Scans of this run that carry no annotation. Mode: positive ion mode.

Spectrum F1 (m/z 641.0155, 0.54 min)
M/Z|relative abundance
221.9244|666
245.9433|526
345.9008|491
373.9535|649
416.9111|403
455.9815|403
499.9872|999
500.6635|438
519.9940|684
535.8422|613
536.7552|386
562.6074|473
634.9584|403
637.9815|631

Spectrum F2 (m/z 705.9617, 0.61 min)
M/Z|relative abundance
84.9119|63
254.8638|79
327.8398|95
460.8960|87
462.9655|73
464.7353|76
501.8243|68
520.0135|65
530.2957|63
596.8639|82
622.0113|63
644.0067|999
645.0137|411
645.9987|82

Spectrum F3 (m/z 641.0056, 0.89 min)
M/Z|relative abundance
112.0733|777
210.9260|511
246.9913|422
282.0399|688
292.0320|533
310.0394|688
332.8871|999
428.8379|533
460.9900|599
480.9555|444
543.9107|577
564.9039|666
602.0081|977
617.9768|799

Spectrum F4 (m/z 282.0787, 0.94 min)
M/Z|relative abundance
112.0806|26
133.0646|47
162.9698|27
167.0764|40
182.0598|328
183.0640|32
194.0540|37
210.0539|139
210.0904|154
238.0874|527
238.1539|20
239.0940|77
282.0756|999

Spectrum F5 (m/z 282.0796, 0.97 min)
M/Z|relative abundance
90.9760|116
154.0736|116
182.0593|644
182.9849|132
183.0627|157
185.1520|124
204.1458|116
210.0573|454
210.0918|809
222.0527|128
238.0556|256
238.0873|999
258.9378|116
272.9143|136

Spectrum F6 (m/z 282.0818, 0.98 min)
M/Z|relative abundance
126.9677|101
162.9163|129
163.1454|109
182.0604|930
191.0296|117
194.0592|149
210.0593|318
210.0969|476
211.0520|133
215.0887|129
216.8634|101
238.0882|999
263.1440|105
279.9597|105

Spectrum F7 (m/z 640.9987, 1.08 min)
M/Z|relative abundance
246.9138|479
247.9304|479
316.9574|562
346.8272|708
380.8522|500
388.8770|791
454.9951|583
468.8582|479
582.0152|562
593.4897|624
601.9340|500
601.9733|520
602.0296|500
608.7302|999

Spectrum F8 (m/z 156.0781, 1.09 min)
M/Z|relative abundance
79.0213|999
113.9621|164
117.0134|41
123.0060|43
125.0034|95
127.0724|64
129.0553|42
131.9500|41
131.9754|138
132.0426|51
132.9804|68
134.9805|41
146.0119|42
156.0757|784

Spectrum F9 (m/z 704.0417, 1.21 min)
M/Z|relative abundance
222.9055|74
266.9272|68
309.9500|65
391.9795|96
485.1471|78
507.0504|87
549.7603|65
572.9555|87
582.0215|109
602.0241|295
623.0127|65
644.0151|999
645.0107|143
678.0007|74

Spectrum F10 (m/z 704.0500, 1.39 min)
M/Z|relative abundance
214.0315|47
227.9483|47
382.8678|49
451.2699|63
459.9090|53
519.0147|79
548.9266|63
600.7787|49
602.0323|148
624.1418|51
627.8079|67
642.1684|71
644.0092|999
645.0085|105

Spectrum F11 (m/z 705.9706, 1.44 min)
M/Z|relative abundance
289.1367|63
309.0054|95
433.9602|60
457.9130|74
512.9540|65
518.0084|58
519.9868|97
582.2705|63
598.8413|58
602.0342|204
644.0126|999
645.0097|327
646.0311|60
685.0831|65

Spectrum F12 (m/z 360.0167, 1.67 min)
M/Z|relative abundance
152.0255|432
163.0766|542
220.9385|456
231.1158|432
237.1928|506
318.9314|432
331.2158|432
335.8737|999
340.2651|432
350.0154|444
354.8979|493
356.9243|691
358.2712|432
360.0198|432

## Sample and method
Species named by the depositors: Homo sapiens
Acquired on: maXis
Study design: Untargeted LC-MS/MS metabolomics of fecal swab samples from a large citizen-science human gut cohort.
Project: AmericanGut3K dataset
Repository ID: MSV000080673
